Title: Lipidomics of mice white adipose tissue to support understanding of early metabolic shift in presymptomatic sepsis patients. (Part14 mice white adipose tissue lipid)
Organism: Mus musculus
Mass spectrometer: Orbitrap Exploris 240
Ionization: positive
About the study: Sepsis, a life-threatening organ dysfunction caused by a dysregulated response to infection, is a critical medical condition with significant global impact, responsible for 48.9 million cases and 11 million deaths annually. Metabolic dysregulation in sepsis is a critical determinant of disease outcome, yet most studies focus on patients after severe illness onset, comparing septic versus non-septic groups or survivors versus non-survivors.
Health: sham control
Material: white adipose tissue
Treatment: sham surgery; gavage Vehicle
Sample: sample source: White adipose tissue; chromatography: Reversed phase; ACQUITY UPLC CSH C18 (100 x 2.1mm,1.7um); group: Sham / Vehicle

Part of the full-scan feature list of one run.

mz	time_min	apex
268.979	5.78	4.3e5
818.239	5.78	4.3e5
359.029	5.78	3.8e5
389.397	5.78	3.7e5
202.078	5.79	4.5e6
864.231	5.79	4.2e6
822.148	5.79	1.2e6
203.086	5.79	1.2e6
744.196	5.79	5.9e5
987.215	5.79	5.6e5
780.553	5.79	4.9e5
713.199	5.79	4.0e5
669.156	5.80	2.0e6
802.163	5.80	2.0e6
803.160	5.80	1.7e6
857.130	5.80	1.2e6
878.250	5.80	1.1e6
859.129	5.80	1.1e6
879.251	5.80	1.1e6
689.103	5.80	6.9e5
842.152	5.80	6.3e5
841.153	5.80	5.7e5
730.535	5.80	5.7e5
762.507	5.80	5.6e5
689.117	5.80	4.8e5
986.216	5.80	4.8e5
801.161	5.81	2.4e6
858.130	5.81	1.1e6
701.196	5.81	4.0e5
700.197	5.85	4.8e5
954.244	5.87	4.3e6
933.127	5.87	2.7e6
918.146	5.87	1.9e6
917.150	5.87	1.8e6
910.219	5.87	1.3e6
788.269	5.88	2.2e6
877.160	5.88	1.9e6
525.380	5.88	4.6e5
640.233	5.89	1.0e6
939.210	5.89	9.9e5
938.211	5.89	9.7e5
850.252	5.89	8.4e5
652.232	5.89	4.5e5
927.207	5.89	3.8e5
519.139	5.90	1.6e6
631.172	5.90	6.2e5
653.230	5.90	5.0e5
627.303	5.90	4.0e5
787.065	5.90	3.8e5
445.120	5.91	4.9e6
355.070	5.91	2.6e6
647.144	5.91	2.3e6
668.263	5.91	1.6e6
627.284	5.91	1.2e6
627.161	5.91	7.8e5
429.089	5.91	6.4e5
627.129	5.91	4.1e5
627.148	5.92	1.2e6
743.194	5.92	9.2e5
797.163	5.92	7.8e5
225.043	5.92	5.0e5
832.294	5.94	1.9e6
741.195	5.94	1.8e6
819.280	5.94	8.0e5
517.902	5.94	6.0e5
781.187	5.94	5.5e5
782.190	5.94	4.9e5
804.265	5.95	1.9e6
806.264	5.95	1.0e6
926.252	5.99	1.1e6
818.242	6.01	2.4e6
745.154	6.01	2.2e6
788.197	6.01	5.5e5
804.226	6.02	2.7e6
783.110	6.02	2.6e6
767.135	6.02	1.3e6
756.554	6.03	3.2e6
577.127	6.03	1.5e6
698.274	6.03	1.2e6
1000.195	6.04	5.6e5
896.166	6.04	3.9e5
1028.226	6.06	9.9e5
1000.268	6.06	7.2e5
972.164	6.07	2.0e6
1031.226	6.07	6.1e5
744.260	6.10	1.6e6
723.142	6.11	2.4e6
745.261	6.11	1.2e6
730.244	6.11	9.9e5
563.074	6.11	9.4e5
669.155	6.11	8.8e5
579.105	6.12	7.4e5
707.170	6.12	5.3e5
866.266	6.14	3.4e6
884.280	6.14	2.8e6
806.571	6.14	2.0e6
203.081	6.16	4.2e6
911.312	6.17	5.6e6
429.089	6.17	5.4e6
836.231	6.17	3.4e6
901.261	6.17	2.7e6
248.059	6.17	2.6e6
227.451	6.17	2.6e6
447.118	6.17	2.4e6
389.112	6.17	2.2e6
835.230	6.17	2.2e6
903.263	6.17	1.8e6
883.278	6.19	6.6e6
851.113	6.19	6.5e6
891.276	6.19	6.1e6
225.043	6.19	5.3e6
223.064	6.19	4.3e6
281.051	6.19	3.5e6
227.022	6.19	2.7e6
212.559	6.19	2.6e6
853.386	6.19	2.4e6
283.030	6.19	1.7e6
877.261	6.20	6.4e6
851.390	6.20	6.3e6
864.266	6.20	5.4e6
212.566	6.20	4.9e6
853.336	6.20	4.4e6
212.816	6.20	3.6e6
341.018	6.20	2.8e6
297.082	6.20	2.7e6
463.130	6.20	2.5e6
212.809	6.20	2.3e6
266.999	6.20	2.0e6
213.315	6.20	1.7e6
239.095	6.20	1.4e6
213.065	6.21	3.1e6
360.028	6.21	2.8e6
902.264	6.21	2.5e6
361.026	6.21	2.1e6
269.978	6.21	2.1e6
912.310	6.21	2.1e6
503.108	6.22	2.2e6
308.026	6.23	3.0e6
388.394	6.24	1.3e6
654.247	6.29	1.7e6
519.139	6.31	4.4e6
238.099	6.31	1.7e6
669.156	6.31	7.8e5
221.084	6.31	5.4e5
724.144	6.32	4.5e6
609.189	6.32	2.6e6
582.473	6.32	1.3e6
763.181	6.32	6.0e5
758.276	6.33	2.0e6
726.141	6.33	2.0e6
756.554	6.33	9.5e5
477.001	6.33	5.3e5
745.261	6.34	5.3e6
579.106	6.34	4.0e6
709.168	6.34	1.9e6
475.004	6.34	1.3e6
727.235	6.34	1.0e6
717.229	6.34	8.0e5
476.004	6.34	7.3e5
748.257	6.34	7.3e5
718.228	6.34	6.1e5
667.178	6.34	5.6e5
563.074	6.35	4.3e6
655.195	6.35	1.0e6
769.140	6.35	9.3e5
657.193	6.35	5.8e5
637.184	6.35	5.7e5
389.397	6.35	4.4e5
798.158	6.35	3.9e5
728.231	6.36	3.2e6
780.229	6.36	1.1e6
703.134	6.36	9.6e5
716.230	6.36	9.1e5
723.143	6.37	6.6e6
725.141	6.37	3.8e6
707.169	6.37	3.2e6
801.161	6.37	2.2e6
727.140	6.37	1.0e6
582.104	6.37	6.3e5
928.250	6.37	5.2e5
566.072	6.37	5.1e5
919.151	6.37	4.1e5
819.172	6.38	6.5e6
729.122	6.38	1.7e6
710.168	6.38	7.7e5
877.160	6.38	6.9e5
926.254	6.38	5.2e5
1044.278	6.38	4.4e5
746.150	6.38	4.1e5
968.260	6.39	3.7e6
864.227	6.39	3.6e6
841.154	6.39	1.6e6
933.126	6.39	7.5e5
927.251	6.39	5.1e5
757.561	6.39	4.5e5
918.151	6.39	4.4e5
781.228	6.39	4.1e5
554.176	6.40	1.2e6
628.192	6.40	1.2e6
857.130	6.40	1.2e6
954.242	6.40	9.9e5
878.242	6.40	9.8e5
681.472	6.40	9.2e5
940.228	6.41	1.7e6
726.531	6.41	1.2e6
740.546	6.41	7.8e5
450.431	6.41	7.7e5
986.216	6.42	2.6e6
730.208	6.42	1.6e6
300.145	6.42	4.5e5
1042.280	6.44	4.9e5
648.254	6.45	9.7e5
910.219	6.45	7.6e5
560.903	6.45	3.7e5
1014.248	6.46	6.4e5
714.507	6.47	1.8e6
556.174	6.47	3.7e5
647.144	6.48	9.0e5
654.247	6.49	2.8e6
788.232	6.49	9.4e5
521.137	6.49	8.1e5
789.232	6.49	8.0e5
653.123	6.49	4.1e5
668.262	6.49	4.1e5
522.151	6.50	1.3e6
520.139	6.50	1.3e6
790.231	6.50	7.3e5
804.263	6.50	5.1e5
743.175	6.51	7.3e5
445.120	6.52	2.3e6
519.139	6.53	2.8e6
429.089	6.53	7.3e5
824.169	6.53	5.2e5
892.257	6.55	3.1e6
670.240	6.55	2.1e6
841.197	6.55	1.9e6
799.156	6.55	3.6e5
593.158	6.56	2.5e6
711.166	6.57	2.0e6
203.086	6.57	1.9e6
359.029	6.57	1.0e6
447.118	6.57	6.5e5
524.097	6.57	4.7e5
764.524	6.57	4.3e5
268.978	6.57	4.3e5
747.260	6.58	4.2e6
703.149	6.58	2.7e6
704.147	6.58	2.1e6
791.121	6.58	8.7e5
567.069	6.58	5.9e5
727.235	6.59	1.7e6
798.156	6.59	7.0e5
418.995	6.59	6.9e5
1046.183	6.59	5.1e5
1048.182	6.59	4.4e5
489.056	6.59	4.0e5
758.276	6.60	5.7e6
475.003	6.60	3.9e6
612.164	6.60	2.5e6
769.140	6.60	2.2e6
523.098	6.60	1.2e6
746.221	6.60	7.6e5
618.153	6.60	4.1e5
655.195	6.61	4.2e6
748.259	6.61	1.7e6
684.202	6.61	1.3e6
400.985	6.61	5.1e5
807.091	6.61	4.6e5
478.001	6.61	4.5e5
227.451	6.61	4.1e5
762.178	6.63	5.0e5
968.260	6.64	3.2e6
716.229	6.64	2.4e6
659.491	6.65	7.9e5
972.255	6.66	6.8e5
376.396	6.66	6.7e5
759.587	6.67	4.4e6
570.548	6.67	2.2e6
742.561	6.67	1.3e6
764.541	6.69	3.9e5
370.355	6.70	9.7e5
630.193	6.70	7.0e5
972.166	6.70	5.4e5
744.553	6.71	1.1e6
756.553	6.71	6.7e5
893.303	6.72	6.5e5
369.352	6.73	3.1e6
986.216	6.73	1.6e6
1064.213	6.73	4.0e5
1000.268	6.76	3.2e6
629.195	6.76	8.8e5
371.265	6.76	3.8e5
864.230	6.80	3.7e6
892.256	6.80	1.5e6
877.162	6.80	3.6e5
520.225	6.81	2.5e6
801.162	6.81	1.4e6
580.192	6.81	7.0e5
878.244	6.82	7.9e5
841.154	6.82	7.2e5
857.129	6.82	7.2e5
640.231	6.83	6.0e6
893.191	6.83	8.1e5
740.522	6.86	1.6e6
934.127	6.87	6.5e5
940.228	6.88	3.3e6
806.569	6.88	3.0e6
969.260	6.89	2.7e6
910.218	6.91	3.1e6
954.244	6.91	1.4e6
933.126	6.91	8.0e5
935.125	6.91	6.7e5
917.150	6.91	6.4e5
416.365	6.93	5.2e5
812.323	6.94	1.2e6
919.149	6.94	5.5e5
1074.287	6.95	9.3e5
1164.137	6.96	1.7e6
706.539	6.96	6.3e5
1220.200	6.96	5.6e5
864.270	6.96	3.7e5
788.233	6.99	6.6e5
760.201	7.00	3.9e6
1042.278	7.03	1.1e6
1014.247	7.03	7.5e5
938.253	7.03	5.9e5
1000.268	7.04	1.8e6
875.180	7.04	6.1e5
966.279	7.04	5.6e5
986.216	7.05	3.7e6
832.584	7.05	4.4e5
1075.288	7.06	1.1e6
738.647	7.07	6.0e6
1045.277	7.07	5.7e5
580.192	7.10	5.1e5
686.219	7.12	3.9e6
804.266	7.14	8.7e5
882.279	7.14	4.8e5
836.545	7.15	6.5e5
1061.233	7.15	6.1e5
1060.232	7.15	5.5e5
970.186	7.15	3.7e5
820.169	7.16	5.3e5
971.187	7.16	4.3e5
1063.226	7.17	5.0e5
897.167	7.18	4.2e5
446.121	7.19	6.6e5
746.190	7.20	3.7e6
285.010	7.20	9.4e5
790.300	7.20	6.0e5
227.452	7.20	4.3e5
429.089	7.21	3.5e6
359.029	7.21	2.2e6
299.062	7.21	1.8e6
785.284	7.21	1.6e6
372.102	7.21	1.2e6
651.146	7.21	1.1e6
652.147	7.21	9.4e5
268.979	7.21	8.9e5
731.241	7.21	6.1e5
300.145	7.21	6.0e5
786.311	7.22	5.6e6
765.191	7.22	3.7e6
745.192	7.22	3.6e6
766.189	7.22	3.1e6
836.198	7.22	3.0e6
355.070	7.22	2.9e6
767.186	7.22	2.7e6
203.086	7.22	2.1e6
771.275	7.22	1.9e6
758.277	7.22	1.5e6
749.215	7.22	8.4e5
729.235	7.22	8.4e5
909.311	7.22	7.2e5
750.215	7.22	6.8e5
871.178	7.22	5.4e5
751.213	7.22	5.3e5
790.247	7.24	6.2e6
445.120	7.24	2.2e6
519.139	7.24	9.8e5
968.262	7.24	9.3e5
225.043	7.24	8.1e5
684.204	7.24	7.8e5
770.277	7.24	7.5e5
864.231	7.24	7.1e5
892.260	7.24	6.9e5
281.051	7.24	5.8e5
341.018	7.24	4.9e5
447.118	7.24	4.8e5
227.022	7.24	4.7e5
227.448	7.24	4.6e5
745.331	7.25	2.7e6
816.264	7.25	2.0e6
915.197	7.25	6.2e5
526.432	7.25	4.1e5
732.553	7.28	3.9e6
817.265	7.28	1.0e6
540.161	7.28	1.0e6
819.278	7.28	9.7e5
969.261	7.28	7.7e5
